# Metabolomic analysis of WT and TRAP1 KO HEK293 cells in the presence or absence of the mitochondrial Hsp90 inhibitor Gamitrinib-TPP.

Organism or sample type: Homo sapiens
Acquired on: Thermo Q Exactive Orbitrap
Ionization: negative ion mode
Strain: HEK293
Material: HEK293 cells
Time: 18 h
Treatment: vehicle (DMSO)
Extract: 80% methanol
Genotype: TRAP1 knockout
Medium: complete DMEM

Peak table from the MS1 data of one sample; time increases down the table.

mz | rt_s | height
203.002 | 355 | 8.7e4
176.039 | 356 | 5.2e4
302.948 | 356 | 3.9e4
144.020 | 356 | 2.4e4
91.030 | 358 | 6.9e4
130.041 | 358 | 2.8e4
115.007 | 359 | 2.5e4
147.066 | 362 | 5.6e4
133.992 | 364 | 1.3e5
204.971 | 367 | 1.4e5
206.049 | 367 | 8.7e4
265.094 | 367 | 4.5e4
243.062 | 374 | 5.7e4
358.149 | 379 | 4.3e4
195.087 | 380 | 6.8e4
142.996 | 380 | 6.1e4
276.145 | 380 | 5.6e4
232.155 | 380 | 3.1e4
283.052 | 380 | 2.9e4
245.078 | 382 | 2.8e5
158.119 | 382 | 7.4e4
151.061 | 382 | 5.9e4
172.134 | 382 | 5.4e4
216.124 | 382 | 4.8e4
202.109 | 382 | 4.4e4
305.099 | 383 | 1.2e5
281.055 | 383 | 8.9e4
155.033 | 383 | 6.7e4
308.074 | 384 | 3.0e4
242.013 | 384 | 2.7e4
91.030 | 387 | 5.3e4
144.103 | 387 | 3.1e4
119.031 | 389 | 2.5e4
142.026 | 392 | 4.2e4
119.039 | 393 | 2.6e4
286.974 | 400 | 7.6e4
368.977 | 400 | 4.4e4
141.011 | 403 | 6.9e4
162.023 | 404 | 1.3e5
224.023 | 404 | 3.4e4
179.035 | 405 | 9.5e4
277.011 | 405 | 5.0e4
291.008 | 405 | 2.5e4
155.010 | 405 | 2.5e4
274.037 | 407 | 8.3e4
427.019 | 407 | 2.4e4
463.012 | 408 | 3.7e4
365.032 | 408 | 3.2e4
360.990 | 408 | 2.9e4
469.029 | 411 | 2.9e4
352.947 | 411 | 2.8e4
270.935 | 415 | 2.5e4
169.012 | 416 | 6.7e4
164.063 | 417 | 9.3e4
388.087 | 419 | 2.8e4
486.067 | 419 | 2.8e4
187.109 | 419 | 2.5e4
110.976 | 420 | 7.2e4
492.084 | 420 | 4.6e4
232.059 | 421 | 8.2e4
248.054 | 421 | 7.8e4
344.052 | 421 | 4.6e4
338.037 | 421 | 3.6e4
434.042 | 421 | 2.5e4
351.133 | 422 | 3.2e5
249.049 | 422 | 2.5e5
222.030 | 422 | 2.2e5
204.064 | 422 | 1.8e5
164.065 | 422 | 1.7e5
260.060 | 422 | 1.7e5
164.077 | 422 | 1.2e5
165.069 | 422 | 8.8e4
433.136 | 422 | 5.9e4
164.081 | 422 | 5.5e4
322.061 | 422 | 4.8e4
404.064 | 422 | 4.2e4
515.139 | 422 | 3.0e4
368.013 | 422 | 2.8e4
192.067 | 422 | 2.5e4
328.078 | 424 | 2.7e5
164.079 | 424 | 1.6e5
286.067 | 424 | 9.9e4
352.039 | 424 | 6.2e4
164.126 | 424 | 5.3e4
450.073 | 424 | 3.6e4
164.061 | 424 | 3.5e4
306.083 | 424 | 3.4e4
164.066 | 425 | 1.5e5
410.081 | 425 | 1.0e5
262.049 | 425 | 9.2e4
368.070 | 425 | 7.7e4
178.051 | 425 | 2.4e4
319.073 | 426 | 5.1e4
187.061 | 426 | 2.4e4
124.004 | 428 | 8.6e4
224.028 | 428 | 6.2e4
176.039 | 428 | 3.1e4
314.928 | 428 | 2.8e4
214.016 | 430 | 1.3e5
91.030 | 430 | 5.1e4
